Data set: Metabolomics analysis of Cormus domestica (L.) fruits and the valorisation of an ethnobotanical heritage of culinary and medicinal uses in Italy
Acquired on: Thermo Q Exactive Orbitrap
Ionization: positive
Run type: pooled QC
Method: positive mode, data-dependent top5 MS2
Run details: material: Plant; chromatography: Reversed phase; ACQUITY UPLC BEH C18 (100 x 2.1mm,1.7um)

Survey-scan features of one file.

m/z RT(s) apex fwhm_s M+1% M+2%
134.0809 30 1.8e7 4 - -
241.1543 30 1.7e7 2 11 -
170.0809 30 1.6e7 2 - -
335.0372 30 1.6e7 3 - -
160.0966 30 1.5e7 4 - -
222.0969 30 1.1e7 4 - -
281.0865 30 1.0e7 6 12 -
278.1232 30 1.0e7 3 - -
423.0894 30 8.9e6 4 - -
256.0812 30 8.2e6 3 - -
263.0759 30 7.9e6 5 - -
183.0862 31 8.0e8 6 7 1
325.1130 31 3.7e8 5 13 2
145.0494 31 3.5e8 4 7 1
85.0283 31 3.0e8 3 4 1
129.0545 31 2.8e8 5 7 1
165.0756 31 2.4e8 5 6 1
147.0650 31 1.6e8 6 7 1
97.0283 31 1.6e8 4 6 1
111.0439 31 1.2e8 5 4 -
99.0439 31 1.1e8 6 6 -
163.0599 31 1.0e8 6 7 3
128.0704 31 8.6e7 7 6 -
117.0545 31 7.5e7 8 6 -
130.0861 31 7.3e7 4 6 -
109.0283 31 5.3e7 6 7 -
271.0810 31 4.0e7 4 13 -
98.9840 31 4.0e7 5 - -
342.1392 31 3.5e7 5 14 -
83.0490 31 2.5e7 5 5 -
87.0439 31 2.3e7 7 5 -
174.0758 31 2.2e7 4 10 -
253.0703 31 1.9e7 4 11 -
81.0334 31 1.8e7 6 7 -
223.0597 31 1.6e7 5 12 -
261.0368 31 1.6e7 5 6 -
347.0945 31 1.4e7 3 - -
367.1208 31 1.4e7 3 16 -
188.0915 31 1.3e7 4 8 -
101.0596 31 1.1e7 6 - -
199.0598 31 1.1e7 5 13 -
206.1021 31 1.0e7 5 - -
175.0600 31 8.9e6 9 - -
509.1471 31 8.4e6 3 19 -
91.0388 31 8.2e6 6 - -
73.0282 31 8.1e6 7 - -
139.0387 31 8.0e6 7 - -
280.1388 31 8.0e6 3 - -
247.0575 31 7.9e6 6 - -
157.0493 31 7.5e6 4 - -
177.0755 31 7.2e6 8 - -
203.0525 31 3.1e8 4 7 1
205.0681 31 2.0e8 3 7 1
118.0861 31 8.2e7 4 6 -
365.1051 31 8.0e7 4 14 3
115.0388 31 3.8e7 10 6 -
103.0388 31 3.8e7 11 4 -
159.0649 31 2.9e7 5 9 -
383.1155 31 1.5e7 3 13 -
141.0544 31 1.4e7 6 7 -
133.0493 31 1.4e7 10 - -
298.1494 31 1.0e7 4 - -
101.0232 31 9.1e6 8 - -
113.0595 31 7.8e6 7 - -
527.1578 31 7.4e6 4 27 -
85.0283 32 3.1e8 6 4 1
180.0865 32 8.6e7 6 6 -
198.0970 32 6.9e7 6 7 -
360.1497 32 3.6e7 4 15 -
226.1282 32 1.8e7 6 8 -
193.0705 32 1.7e7 6 8 -
143.0337 32 1.2e7 8 - -
179.0548 32 1.1e7 10 7 -
113.0231 32 1.0e7 10 - -
97.0284 33 1.1e8 4 - -
161.0442 33 1.2e7 14 - -
314.1080 34 2.4e7 4 12 -
209.1018 34 2.3e7 17 9 2
319.0634 34 2.1e7 7 12 -
157.0106 35 1.1e8 5 4 -
217.0678 35 1.5e7 5 7 -
89.0232 35 1.3e7 7 - -
215.0522 35 1.1e7 5 7 -
210.0970 35 9.5e6 5 6 -
254.1596 35 8.4e6 6 11 -
89.0596 36 1.8e7 7 5 -
99.0440 38 3.4e7 16 - -
229.1545 40 1.0e7 6 12 -
227.0160 40 9.9e6 5 8 -
222.0606 40 8.4e6 6 10 -
210.0607 41 2.9e7 12 7 2
215.0161 42 8.7e7 10 6 1
129.0181 42 2.7e7 9 6 -
162.0582 42 1.6e7 11 - -
139.0024 42 1.5e7 7 7 -
147.0286 42 1.4e7 7 6 -
175.0235 42 1.3e7 12 6 -
170.0810 43 9.1e6 5 9 -
85.0284 47 5.4e7 4 - -
231.0839 48 5.6e7 31 9 1
182.0810 51 7.5e6 19 - -
127.0389 54 6.8e7 4 - -
145.0495 54 4.7e7 12 - -
115.0389 54 9.7e6 3 - -
85.0283 55 4.4e7 30 - -
171.0263 56 3.4e7 12 6 -
268.1040 56 1.1e7 8 11 -
171.0625 56 9.5e6 12 6 -
113.0596 56 8.3e6 23 - -
85.0284 57 4.5e7 5 - -
73.0648 61 2.5e7 5 - -
189.0757 61 1.5e7 12 8 6
229.0683 62 1.9e7 12 8 2
132.1018 63 8.9e7 4 6 -
113.0573 63 2.4e7 9 5 -
155.0828 63 1.3e7 8 15 -
175.0277 64 1.1e7 9 - -
86.0963 64 1.0e7 14 6 -
131.0702 67 1.3e7 11 7 -
315.1050 68 2.0e7 16 13 2
169.0469 72 1.1e7 10 7 -
145.0495 72 3.7e7 27 - -
275.1101 79 1.8e7 13 11 2
115.0389 80 7.9e6 89 - -
131.0338 81 1.5e7 17 5 -
273.0581 85 1.7e7 17 10 -
122.0964 87 3.1e7 23 - -
122.0963 92 5.6e7 5 12 1
85.0284 93 2.9e7 16 - -
85.0284 108 2.3e7 19 - -
183.0627 113 7.4e6 11 8 -
166.0862 116 3.0e7 10 9 -
120.0807 116 1.0e7 10 9 -
145.0495 123 2.4e7 5 - -
145.0495 127 2.5e7 4 - -
145.0495 132 2.4e7 15 - -
85.0284 142 1.9e7 7 - -
185.0421 148 3.9e7 10 6 1
145.0495 148 2.4e7 49 - -
220.1179 159 8.6e6 11 9 -
163.0388 168 5.8e7 5 - -
152.1069 168 9.9e6 8 10 -
164.0422 170 2.6e7 7 - -
375.0685 171 8.0e6 7 21 -
163.0388 174 3.4e8 7 11 1
355.1024 176 3.3e8 10 18 3
377.0844 176 6.0e7 11 17 3
195.0652 176 3.9e7 10 11 -
181.0494 176 2.0e7 10 10 -
731.1792 176 1.5e7 10 35 10
353.0866 176 1.5e7 11 17 16
135.0439 176 1.2e7 10 8 -
400.1600 176 1.0e7 5 20 -
339.1049 179 7.8e6 4 15 -
116.9858 182 7.7e6 6 - -
113.0596 183 7.8e6 6 6 -
153.0521 183 7.7e6 6 7 -
181.0834 187 1.7e7 6 9 -
209.0784 190 2.1e7 6 9 -
169.0858 190 1.8e7 6 10 -
205.0972 192 6.5e7 5 12 -
188.0706 192 3.3e7 6 12 -
163.9765 194 9.0e6 157 3 -
155.1541 199 1.2e7 5 9 -
197.0784 200 1.6e7 5 8 -
127.1117 200 1.4e7 7 8 -
145.0495 201 1.9e7 183 - -
185.1148 203 5.4e7 6 8 -
145.1222 203 1.9e7 6 9 -
109.1012 203 1.6e7 6 10 -
163.1328 203 1.2e7 6 9 -
114.0913 205 2.7e7 5 6 -
147.0440 210 2.8e7 5 10 -
339.1076 211 1.9e7 5 17 2
361.0893 211 1.2e7 5 16 3
163.0389 214 7.1e6 6 11 -
116.9858 215 1.1e7 38 - -
209.0785 217 2.8e7 4 9 -
169.0859 217 2.0e7 4 9 -
337.1257 217 1.1e7 5 16 2
232.1543 217 1.0e7 4 11 5
204.1230 217 1.0e7 4 8 -
195.0627 219 1.5e7 4 10 -
173.0810 219 7.2e6 4 9 -
421.1679 221 8.0e6 4 16 -
305.0656 221 7.1e6 5 15 -
169.0495 222 2.8e7 4 9 -
353.0842 222 9.2e6 4 15 -
130.1590 224 4.4e7 6 8 -
116.9858 224 1.1e7 5 - -
355.1024 226 2.0e7 4 17 3
163.0388 226 1.3e7 5 10 -
377.0842 226 1.2e7 4 18 -
167.0702 230 2.9e7 4 10 -
351.1050 230 1.3e7 4 17 -
197.0785 232 4.5e7 4 9 -
177.0545 234 1.1e7 4 11 -
211.0939 234 8.7e6 4 10 -
369.1178 234 7.2e6 4 20 -
116.9858 234 1.2e7 11 - -
267.1203 236 1.6e7 3 13 -
138.0913 237 2.4e7 4 9 -
163.0389 238 5.8e7 4 10 -
355.1026 238 3.9e7 4 18 3
377.0843 238 2.1e7 4 17 3
195.0652 238 8.2e6 4 11 -
367.1363 239 8.6e6 3 18 -
196.0943 239 7.1e6 3 - -
349.0894 239 1.3e7 4 16 -
344.1340 239 8.9e6 4 15 -
185.0808 240 1.2e7 3 9 -
480.1476 241 1.8e7 3 23 4
475.1922 241 9.1e6 3 20 -
267.1204 242 1.7e7 3 13 -
455.1523 243 1.3e7 4 21 -
231.1129 244 5.1e7 4 14 -
116.9858 244 1.2e7 4 - -
199.0940 245 1.1e7 3 8 -
169.0858 249 1.7e7 7 9 -
191.0678 251 2.3e7 5 9 -
116.9858 251 1.2e7 10 - -
109.0647 251 9.9e6 4 8 -
267.1203 252 2.2e7 3 12 -
389.1780 252 1.2e7 4 16 -
193.0835 252 3.9e7 4 9 -
163.0389 252 2.8e7 4 9 -
111.0804 252 1.9e7 4 8 -
153.0909 252 1.0e7 4 10 -
291.0474 252 7.9e6 4 12 -
171.1017 252 7.8e6 4 - -
211.0940 254 1.5e7 3 9 -
227.1253 256 4.0e7 3 11 -
291.0863 256 1.7e7 3 16 -
171.0989 256 9.4e6 4 7 -
365.1206 258 9.9e6 3 18 -
289.0707 259 1.5e7 4 16 -
193.0835 260 3.2e7 3 9 -
111.0804 260 1.1e7 3 7 -
153.0909 260 7.1e6 3 10 -
227.1252 262 1.7e7 3 - -
295.1152 262 1.3e7 4 14 -
389.1780 262 7.4e6 6 17 -
116.9858 263 1.2e7 9 - -
153.0545 263 1.1e7 4 9 -
257.1382 263 9.8e6 4 13 -
169.0494 263 7.1e6 3 9 -
441.1730 264 2.1e7 4 21 4
267.1204 265 2.7e7 3 12 -
185.1145 265 1.1e7 3 9 -
231.1128 266 1.5e7 3 15 -
209.1146 266 7.5e6 22 - -
269.1359 267 9.7e6 3 13 -
425.1418 268 2.3e7 4 19 -
420.1863 269 9.7e6 4 20 -
227.1252 269 8.1e6 4 - -
351.1050 269 7.8e6 4 16 -
116.9858 271 1.4e7 11 - -
271.1153 274 2.5e7 4 11 -
283.1153 274 1.5e7 5 13 -
211.1303 274 7.8e6 4 - -
187.1328 276 8.3e6 6 10 -
116.9858 277 1.5e7 6 - -
269.1359 278 9.2e6 4 13 -
215.1252 278 7.5e6 11 10 -
227.1253 279 5.6e7 3 10 -
207.1380 279 2.2e7 4 13 -
409.1832 279 1.3e7 3 20 -
271.1153 281 2.8e7 3 12 -
283.1152 281 1.1e7 3 13 -
116.9858 284 1.5e7 4 - -
375.1989 287 1.4e7 3 18 -
353.2170 287 7.2e6 3 - -
169.0859 290 1.3e7 4 10 -
283.1153 290 1.2e7 4 13 -
209.0783 290 8.7e6 4 9 -
251.1255 293 1.9e7 3 12 -
116.9859 295 1.7e7 21 - -
237.1574 298 3.8e7 3 12 -
215.1755 298 2.8e7 3 12 1
271.1153 299 2.4e7 4 12 -
210.1100 300 9.8e6 3 - -
170.1174 300 7.9e6 3 10 -
405.1730 300 1.2e7 3 19 -
291.0977 301 2.6e7 4 15 -
313.0795 301 1.2e7 4 15 -
279.1203 301 9.3e6 6 14 -
371.1678 303 3.1e7 4 18 -
187.1328 303 7.9e6 4 - -
241.0683 306 5.8e7 11 10 1
159.0651 306 2.9e7 11 7 -
439.1574 306 2.2e7 3 20 -
236.1129 306 1.8e7 11 10 -
434.2020 306 9.6e6 3 19 -
223.0939 309 7.9e6 4 10 -
271.1152 310 2.1e7 3 11 -
116.9858 311 1.8e7 11 - -
369.1520 313 2.0e7 3 16 -
167.1066 313 8.3e6 3 9 -
329.1571 316 2.5e7 4 14 -
267.1202 316 1.1e7 6 13 -
109.1011 316 8.9e6 4 10 -
313.1620 318 7.7e6 4 15 -
435.0896 320 8.7e6 3 19 -
475.3258 321 8.8e7 4 25 4
453.3436 321 3.4e7 4 25 -
237.1096 322 9.9e6 4 12 -
116.9858 326 2.0e7 14 - -
399.1988 326 7.7e6 4 20 -
329.1570 327 1.0e7 4 15 -
251.1253 328 1.2e7 5 14 -
465.1030 330 5.2e7 4 23 5
487.0848 330 4.0e7 4 23 5
487.2147 330 8.7e6 3 23 -
237.1096 331 1.6e7 5 11 -
313.1621 332 7.4e6 4 13 -
611.1613 334 6.9e7 3 29 8
633.1425 334 2.9e7 4 30 7
303.0498 334 1.3e7 7 15 -
371.1675 334 1.2e7 4 18 -
355.1728 335 2.6e7 4 17 -
116.9858 337 2.0e7 7 - -
295.1516 338 7.6e6 4 - -
209.1148 339 3.2e7 3 11 -
169.1222 339 8.7e6 4 12 -
167.1042 340 6.6e7 4 8 -
109.1011 340 5.1e7 3 8 -
449.1992 340 2.4e7 4 21 4
329.1570 340 1.6e7 6 14 2
127.1116 340 1.3e7 3 9 -
444.2438 340 1.2e7 3 19 -
265.1522 341 8.1e6 3 12 -
493.2254 342 2.1e7 4 23 -
471.2435 342 8.9e6 4 22 -
229.1409 342 7.3e6 11 11 -
415.1937 343 7.2e6 4 - -
350.2414 345 1.9e7 4 19 -
328.2594 345 9.0e6 4 20 -
209.1146 345 7.9e6 3 - -
295.1516 346 1.1e7 6 14 -
195.0991 347 2.0e7 4 9 -
239.1253 347 1.7e7 4 11 -
349.2647 347 1.2e7 4 42 -
241.1045 348 7.3e6 3 10 -
116.9858 350 2.1e7 16 - -
185.1147 352 2.9e7 6 9 -
163.1327 352 8.0e6 7 8 -
588.4102 354 1.3e8 4 33 6
566.4280 354 6.9e7 3 32 6
283.7176 354 4.2e7 3 33 -
223.1303 357 1.3e7 11 12 -
123.1167 357 1.2e7 11 9 -
329.1569 357 7.9e6 4 15 -
331.1726 358 1.4e7 4 15 -
116.9858 360 2.2e7 10 - -
163.0602 361 8.2e6 13 5 5
171.1490 361 7.2e6 4 9 -
501.1001 362 2.2e7 4 24 5
479.1182 362 1.5e7 4 25 -
405.8067 364 1.4e7 3 45 -
416.7976 364 1.0e7 3 48 -
331.1728 366 9.8e7 4 15 2
111.1168 366 1.3e7 4 8 -
129.1273 366 1.2e7 4 8 -
181.1222 366 7.4e6 4 13 -
123.0803 366 3.3e7 4 8 -
237.1097 366 3.2e7 4 12 -
215.1277 366 1.5e7 3 13 -
625.1762 366 1.4e7 5 32 7
647.1580 366 1.0e7 6 31 9
487.2147 366 7.6e6 4 25 -
419.1886 367 3.1e7 4 18 -
414.2331 367 1.1e7 3 19 -
253.1045 368 7.7e6 4 - -
116.9858 370 2.3e7 3 - -
116.9858 372 2.4e7 12 - -
235.1303 373 1.0e7 4 13 -
211.0938 374 7.7e6 6 9 -
355.1727 376 3.3e7 3 16 -
153.1273 377 1.8e7 4 10 -
462.3485 378 1.0e7 3 57 -
340.2595 379 8.9e8 3 40 -
701.4942 379 1.8e8 4 44 10
679.5120 379 1.7e8 3 40 9
351.2507 379 1.2e8 3 39 -
359.2325 379 2.5e7 4 46 -
362.2411 379 2.4e7 5 45 -
371.2157 379 9.4e6 4 48 -
367.2187 379 8.8e6 4 42 -
235.0939 380 9.7e6 3 9 -
116.9858 386 2.4e7 7 - -
123.0803 389 8.0e6 5 10 -
169.1197 396 2.3e8 3 9 -
111.1168 396 8.0e7 4 9 -
129.1273 396 5.3e7 4 9 -
231.0902 396 1.4e7 4 9 -
255.0566 396 1.0e7 3 - -
377.2210 396 9.4e6 3 - -
263.1165 396 8.0e6 4 11 -
396.8016 397 1.1e9 4 47 -
407.7927 397 1.5e8 4 47 -
